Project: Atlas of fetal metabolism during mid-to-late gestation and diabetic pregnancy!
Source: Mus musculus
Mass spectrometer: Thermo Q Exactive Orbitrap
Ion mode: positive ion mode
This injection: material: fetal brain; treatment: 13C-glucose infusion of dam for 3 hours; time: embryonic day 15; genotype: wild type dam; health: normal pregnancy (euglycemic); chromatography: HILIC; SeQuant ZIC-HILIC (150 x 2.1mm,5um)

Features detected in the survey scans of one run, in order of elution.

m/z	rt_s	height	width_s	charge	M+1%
164.8971	1136	1.8e4	31	-	-
416.7402	1136	1.8e4	28	-	-
740.6525	1136	1.7e4	35	1	73
273.0724	1136	1.7e4	41	-	-
844.6177	1136	1.6e4	41	-	-
692.6791	1136	1.6e4	31	1	52
280.8266	1136	1.5e4	24	-	-
380.7822	1136	1.4e4	21	-	-
89.0688	1136	1.4e4	31	-	-
356.7761	1136	1.3e4	31	-	-
174.8953	1136	1.3e4	79	-	-
791.6348	1136	1.2e4	17	-	-
878.5638	1136	1.2e4	35	-	-
798.5911	1136	1.2e4	48	-	-
143.9263	1136	1.2e4	14	-	-
598.6796	1136	1.2e4	55	-	-
514.6974	1136	1.1e4	21	-	-
842.6113	1136	1.0e4	42	-	-
782.6165	1136	1.0e4	55	-	-
682.6606	1136	9.9e3	62	-	-
922.5916	1136	9.2e3	24	-	-
236.8371	1136	8.9e3	14	-	-
178.9365	1136	8.9e3	18	-	-
160.8866	1136	8.5e3	24	-	-
340.8027	1136	8.4e3	24	-	-
228.8850	1136	8.2e3	21	-	-
962.5449	1136	8.1e3	48	-	-
351.0977	1136	7.9e3	27	-	-
159.9582	1136	7.6e3	38	-	-
800.5885	1136	7.5e3	55	-	-
764.6340	1136	6.3e3	31	-	-
243.9796	1139	9.3e4	41	-	-
414.7424	1139	3.9e4	28	-	-
172.9189	1139	3.6e4	76	-	-
176.8834	1139	3.3e4	17	-	-
137.9798	1139	3.3e4	93	-	-
738.6531	1139	2.7e4	38	-	-
94.9059	1139	2.5e4	17	-	-
94.9204	1139	2.4e4	21	-	-
176.8142	1139	2.3e4	14	-	-
198.8978	1139	1.9e4	24	-	-
216.9085	1139	1.9e4	72	-	-
94.9328	1139	1.9e4	27	-	-
160.9084	1139	1.8e4	28	-	-
678.6518	1139	1.8e4	51	-	-
157.9791	1139	1.8e4	76	-	-
776.6090	1139	1.4e4	51	-	-
649.6883	1139	1.3e4	35	-	-
112.9311	1139	1.3e4	41	-	-
250.0923	1139	1.2e4	27	-	-
840.6095	1139	1.2e4	28	-	-
778.6083	1139	1.1e4	45	-	-
350.0056	1139	1.0e4	45	-	-
680.6526	1139	9.5e3	31	-	-
669.6659	1139	8.9e3	42	-	-
653.6910	1139	8.8e3	38	-	-
180.9853	1139	8.2e3	24	-	-
599.7107	1139	7.1e3	45	-	-
614.6533	1139	6.8e3	35	-	-
803.6246	1139	6.4e3	28	-	-
853.6024	1139	6.2e3	21	-	-
251.0535	1143	1.1e5	69	-	-
277.0937	1143	7.3e4	76	-	-
198.9221	1143	6.3e4	48	-	-
290.0034	1143	1.9e4	45	-	-
724.6782	1143	1.5e4	55	-	-
578.6961	1143	1.4e4	52	-	-
876.5652	1143	1.2e4	31	-	-
650.6883	1143	1.1e4	38	-	-
733.6697	1143	1.1e4	35	1	74
898.5471	1143	9.5e3	38	-	-
698.6340	1143	8.6e3	51	-	-
800.6210	1143	8.5e3	28	-	-
652.6911	1143	8.0e3	41	-	-
703.6689	1143	7.7e3	45	-	-
568.7102	1143	7.7e3	52	-	-
200.9205	1143	7.5e3	52	-	-
718.6432	1143	7.3e3	21	-	-
618.6889	1143	6.9e3	41	-	-
153.9573	1147	2.6e4	89	-	-
212.0735	1147	1.1e4	66	-	-
250.1545	1147	1.0e4	55	-	-
94.9416	1147	9.5e3	21	-	-
700.6650	1147	9.2e3	31	-	-
250.0067	1150	1.0e4	38	-	-
94.9337	1150	9.8e3	21	-	-
118.0723	1154	7.3e3	76	-	-
250.0949	1157	9.5e3	38	-	-
212.1168	1160	9.7e3	38	-	-
90.1110	1160	6.4e3	87	-	-
147.1681	1160	5.7e3	214	-	-
142.1222	1160	5.2e3	17	-	-
198.0063	1164	5.8e3	31	-	-
99.0555	1164	5.5e3	211	-	-
212.0623	1167	4.5e4	42	-	-
536.6664	1167	6.4e3	28	-	-
280.8432	1167	4.9e3	31	-	-
184.1327	1167	4.4e3	38	-	-
212.1296	1171	4.7e4	31	-	-
212.0110	1171	4.5e4	45	-	-
212.0519	1171	1.2e4	55	-	-
418.7543	1171	1.1e4	55	-	-
249.9443	1171	8.0e3	28	-	-
176.8499	1171	6.9e3	28	-	-
118.0501	1171	6.5e3	200	-	-
118.0818	1171	3.9e3	83	-	-
336.8091	1174	1.9e4	65	-	-
454.7227	1174	9.1e3	34	-	-
387.9614	1174	6.3e3	48	-	-
456.7197	1174	5.7e3	17	-	-
290.8309	1177	1.4e4	41	-	-
332.7874	1177	1.2e4	38	-	-
372.7765	1177	1.1e4	38	-	-
128.0704	1177	6.4e3	214	-	-
256.8618	1177	5.5e3	31	-	-
462.1442	1177	4.7e3	101	-	-
248.1691	1177	3.7e3	35	-	-
254.8641	1181	2.6e4	69	-	-
234.8645	1181	1.9e4	38	-	-
402.7808	1181	6.3e3	34	-	-
228.8845	1181	5.8e3	21	-	-
252.8402	1181	5.2e3	27	-	-
376.8009	1181	5.2e3	31	-	-
212.1269	1185	5.1e4	79	-	-
250.8424	1185	2.3e4	41	-	-
212.0800	1185	1.7e4	76	-	-
356.8025	1185	1.2e4	38	-	-
320.8355	1185	1.2e4	45	-	-
332.8405	1185	9.8e3	38	-	-
438.7485	1185	9.6e3	38	-	-
212.8511	1185	9.2e3	66	-	-
236.8626	1185	8.9e3	34	-	-
520.6923	1185	7.0e3	31	-	-
358.8002	1185	4.8e3	17	-	-
194.8763	1188	2.7e4	79	-	-
152.9197	1188	2.7e4	83	-	-
238.8903	1188	1.7e4	41	-	-
250.8959	1188	1.2e4	34	-	-
410.8179	1188	9.6e3	24	-	-
212.9404	1188	7.0e3	42	-	-
294.8848	1188	6.8e3	24	-	-
422.7744	1188	6.8e3	21	-	-
235.9023	1188	6.3e3	52	-	-
346.8361	1188	5.7e3	14	-	-
212.9111	1188	5.4e3	24	-	-
271.2257	1188	4.8e3	49	-	-
212.1749	1191	4.7e4	21	-	-
274.8573	1191	1.8e4	25	-	-
316.8140	1191	1.3e4	35	-	-
235.9561	1191	1.1e4	35	-	-
196.8776	1191	8.7e3	35	-	-
316.8670	1191	8.2e3	21	-	-
428.8206	1191	7.4e3	21	-	-
244.9244	1191	7.0e3	28	-	-
118.1202	1191	6.8e3	128	-	-
328.8728	1191	6.6e3	14	-	-
282.8798	1191	4.7e3	14	-	-
398.8131	1191	4.4e3	14	-	-
218.8908	1195	2.9e4	28	-	-
234.8691	1195	2.5e4	24	-	-
266.8646	1195	2.5e4	28	-	-
258.8834	1195	1.6e4	24	-	-
234.9219	1195	1.3e4	35	-	-
394.8445	1195	1.3e4	24	-	-
300.8403	1195	1.3e4	24	-	-
328.8644	1195	1.1e4	24	-	-
372.8621	1195	8.7e3	21	-	-
200.9347	1195	8.4e3	38	-	-
220.8890	1195	8.3e3	28	-	-
218.0415	1195	5.7e3	38	-	-
186.0449	1195	4.9e3	91	-	-
284.2937	1195	4.0e3	21	-	-
184.9195	1198	5.6e4	35	-	-
142.0261	1198	2.7e4	59	-	-
178.9025	1198	2.5e4	35	-	-
272.0319	1198	1.7e4	38	-	-
211.9565	1198	1.3e4	42	-	-
222.9165	1198	1.2e4	35	-	-
158.9216	1198	1.2e4	35	-	-
454.8113	1198	9.4e3	21	-	-
290.9168	1198	9.2e3	35	-	-
212.1140	1198	7.6e3	17	-	-
278.9110	1198	6.6e3	21	-	-
182.9484	1198	5.3e3	17	-	-
209.0683	1202	7.2e4	76	1	9
212.0131	1202	4.9e4	31	1	7
202.9173	1202	3.1e4	35	-	-
218.8949	1202	2.8e4	49	-	-
136.9459	1202	2.1e4	35	-	-
289.9329	1202	2.0e4	38	-	-
146.9252	1202	1.7e4	35	-	-
356.8884	1202	1.2e4	45	-	-
219.9288	1202	1.2e4	45	-	-
250.8906	1202	1.2e4	31	-	-
180.9036	1202	1.1e4	32	-	-
228.0060	1202	7.5e3	45	-	-
204.9150	1202	6.9e3	35	-	-
308.8809	1202	6.2e3	28	-	-
266.9062	1202	5.6e3	17	-	-
118.0522	1202	5.6e3	66	-	-
322.9011	1202	5.4e3	21	-	-
313.9325	1202	5.3e3	28	-	-
142.1223	1202	4.7e3	56	-	-
500.8674	1202	4.4e3	14	-	-
228.9094	1202	4.0e3	21	-	-
390.8757	1205	1.3e4	52	-	-
312.8988	1205	1.3e4	42	-	-
284.8662	1205	1.1e4	35	-	-
434.8660	1205	9.7e3	45	-	-
367.9098	1205	9.6e3	52	-	-
312.8904	1205	7.3e3	38	-	-
148.0963	1205	7.2e3	218	-	-
152.9232	1205	4.5e3	25	-	-
447.3448	1205	4.5e3	170	-	-
242.9095	1209	1.4e4	31	-	-
175.1073	1209	3.7e3	25	-	-
212.0594	1212	5.4e4	45	-	-
257.1518	1212	1.6e4	173	-	-
438.8375	1212	9.3e3	97	-	-
220.1769	1216	5.5e3	194	-	-
308.0897	1216	4.9e3	101	-	-
212.1777	1219	4.8e4	14	-	-
212.0627	1219	4.8e4	21	-	-
145.0184	1219	2.3e4	401	-	-
296.9168	1219	5.7e3	97	-	-
142.0515	1219	4.8e3	24	-	-
253.1464	1219	4.6e3	45	-	-
185.1531	1219	4.1e3	45	-	-
180.9635	1223	6.0e3	156	-	-
164.9295	1230	1.3e4	169	-	-
216.1224	1230	4.9e3	139	-	-
174.1484	1230	4.9e3	128	-	-
250.9323	1230	4.6e3	91	-	-
189.1480	1230	4.1e3	49	-	-
159.1011	1230	3.8e3	38	-	-
139.0175	1233	1.5e5	197	-	-
128.9533	1233	1.0e5	176	-	-
186.9435	1233	4.7e4	166	-	-
351.9359	1233	4.3e4	175	-	-
168.9455	1233	4.2e4	176	-	-
180.0439	1233	3.4e4	196	-	-
297.9589	1233	3.2e4	179	-	-
374.9018	1233	2.7e4	179	-	-
418.8915	1233	2.6e4	172	1	26
140.9711	1233	2.5e4	163	-	-
212.1161	1233	2.2e4	35	-	-
218.9478	1233	2.0e4	163	-	-
166.0639	1233	1.9e4	190	-	-
212.0718	1233	1.8e4	28	-	-
162.0448	1233	1.6e4	222	-	-
196.9663	1233	1.4e4	163	-	-
378.8722	1233	1.2e4	159	-	-
362.8964	1233	1.1e4	156	-	-
221.0164	1233	1.1e4	149	-	-
359.9206	1233	1.1e4	156	-	-
124.0409	1233	9.9e3	184	-	-
384.9037	1233	9.7e3	156	-	-
240.0473	1233	9.4e3	159	-	-
321.9115	1233	8.9e3	177	-	-
274.9583	1233	8.9e3	156	-	-
164.0912	1233	8.6e3	235	-	-
184.9608	1233	8.6e3	159	-	-
138.0701	1233	8.5e3	177	-	-
292.9070	1233	8.0e3	114	-	-
280.9827	1233	6.6e3	149	-	-
340.0398	1233	6.5e3	128	-	-
468.2418	1233	6.4e3	183	-	-
223.9535	1233	5.8e3	145	-	-
191.0269	1233	5.3e3	134	-	-
274.9352	1233	5.0e3	52	-	-
200.2005	1233	4.9e3	45	-	-
84.0447	1233	4.4e3	17	-	-
300.1935	1233	4.0e3	45	-	-
212.0104	1237	4.0e4	35	-	-
219.9821	1237	3.4e4	166	-	-
120.0235	1237	1.8e4	221	-	-
226.9356	1237	1.7e4	159	-	-
102.0131	1237	8.3e3	211	-	-
153.0905	1237	5.4e3	163	-	-
335.1562	1237	4.3e3	42	-	-
306.9272	1240	6.2e3	159	-	-
142.9477	1244	2.2e4	176	-	-
422.8625	1244	9.2e3	176	-	-
360.9008	1244	6.4e3	152	-	-
382.1988	1244	6.0e3	135	-	-
226.1069	1244	4.9e3	56	-	-
299.9551	1244	4.3e3	42	-	-
239.0131	1244	4.3e3	107	-	-
296.9248	1247	2.7e4	163	-	-
215.0757	1247	5.1e3	114	-	-
156.0022	1251	1.1e4	163	-	-
212.1198	1251	1.1e4	166	-	-
198.9611	1251	7.4e3	156	-	-
298.9206	1251	3.6e3	24	-	-
206.9431	1254	7.6e3	156	-	-
450.0088	1254	6.5e3	159	-	-
259.9618	1254	5.1e3	145	-	-
220.9244	1254	4.9e3	142	-	-
271.2256	1254	4.2e3	21	-	-
421.3200	1254	4.1e3	31	-	-
201.1591	1254	3.7e3	35	-	-
142.0052	1258	2.2e4	169	-	-
274.9429	1258	1.9e4	162	-	-
162.0701	1258	1.4e4	211	-	-
406.8859	1258	8.7e3	156	-	-
222.9456	1258	8.0e3	159	-	-
262.9371	1258	7.7e3	156	-	-
106.9716	1258	6.4e3	159	-	-
206.1019	1258	5.3e3	187	-	-
161.0496	1258	5.0e3	115	-	-
204.1590	1258	4.7e3	90	-	-
384.2191	1258	4.6e3	45	-	-
121.9729	1258	4.3e3	56	-	-
144.0425	1261	6.4e3	194	-	-
278.9269	1261	5.3e3	142	-	-
118.0906	1261	4.4e3	45	-	-
175.1072	1261	4.0e3	107	-	-
161.9983	1264	4.0e3	38	-	-
313.9820	1268	4.3e3	63	-	-
273.9590	1271	6.1e4	172	-	-
163.0289	1271	2.4e4	218	-	-
118.0522	1271	6.1e3	86	-	-
179.0099	1271	5.6e3	66	-	-
187.9444	1271	5.5e3	149	-	-
260.9422	1271	5.0e3	86	-	-
199.9954	1275	1.6e4	159	-	-
157.0280	1275	1.4e4	166	-	-
228.9500	1275	9.5e3	163	-	-
212.0494	1275	8.2e3	17	-	-
437.8965	1275	7.0e3	149	-	-
458.8835	1275	4.8e3	91	-	-
263.9597	1275	4.8e3	86	-	-
213.0151	1275	4.0e3	21	-	-
217.9491	1279	6.9e3	149	-	-
165.0700	1279	6.3e3	170	-	-
82.0141	1279	5.3e3	142	-	-
275.9770	1279	4.7e3	124	-	-
253.1465	1279	4.3e3	52	-	-
199.0137	1279	4.2e3	87	-	-
352.9700	1282	6.0e3	145	-	-
232.1173	1282	4.5e3	177	-	-
198.0004	1285	3.3e4	186	-	-
316.9898	1285	5.5e3	135	-	-
258.9278	1285	4.1e3	24	-	-
212.0602	1289	6.8e4	45	1	7
538.8375	1289	6.9e3	142	-	-
312.9989	1289	4.8e3	38	-	-
318.9376	1289	4.7e3	42	-	-
104.0592	1289	4.6e3	86	-	-
119.0395	1292	1.4e5	214	-	-
165.0670	1292	1.4e4	190	-	-
335.9055	1292	4.4e3	70	-	-
201.1590	1292	4.2e3	31	-	-
284.9868	1292	3.8e3	24	-	-
337.9391	1296	7.7e3	152	-	-
96.0238	1296	5.4e3	69	-	-
271.0892	1296	5.1e3	100	-	-
198.0160	1296	4.4e3	115	-	-
226.1067	1299	4.2e3	24	-	-
151.0861	1299	4.1e3	69	-	-
379.8981	1299	3.7e3	24	-	-
340.9144	1303	2.0e4	159	-	-
277.9564	1303	1.2e4	176	-	-
437.9231	1303	7.2e3	141	-	-
283.2813	1303	5.5e3	104	-	-
423.1812	1303	5.5e3	142	-	-
281.9695	1303	4.7e3	131	-	-
160.1076	1303	4.5e3	28	-	-
274.9928	1306	2.9e4	179	-	-
178.9681	1306	1.3e4	163	-	-
257.9664	1306	7.0e3	149	-	-
251.9925	1306	4.6e3	62	-	-
125.0377	1310	1.1e4	197	-	-
199.9794	1310	1.0e4	159	-	-
159.0072	1310	7.4e3	204	-	-
213.0151	1310	4.5e3	55	-	-
142.1223	1310	4.4e3	34	-	-
354.0342	1310	4.4e3	31	-	-
197.0163	1313	8.0e4	182	-	-
212.1744	1313	5.7e4	24	-	-
250.9932	1313	3.6e4	172	-	-
300.9220	1313	1.4e4	169	-	-
139.0290	1313	1.3e4	204	-	-
331.0010	1313	4.2e3	34	-	-
138.0546	1313	3.8e3	65	-	-
212.1300	1316	6.2e4	38	-	-
212.0495	1316	1.4e4	55	-	-
247.9820	1316	1.3e4	159	-	-
403.9361	1316	8.4e3	149	-	-
325.9593	1316	7.7e3	152	-	-
256.9824	1316	7.3e3	149	-	-
203.9931	1316	7.2e3	149	-	-
205.1177	1316	5.1e3	62	-	-
288.1946	1316	4.4e3	65	-	-
137.0805	1316	4.2e3	38	-	-
294.0240	1320	9.4e3	152	-	-
219.9705	1320	6.5e3	152	-	-
118.0055	1320	5.8e3	156	-	-
173.0164	1323	3.0e4	169	-	-
195.9766	1323	1.6e4	165	-	-
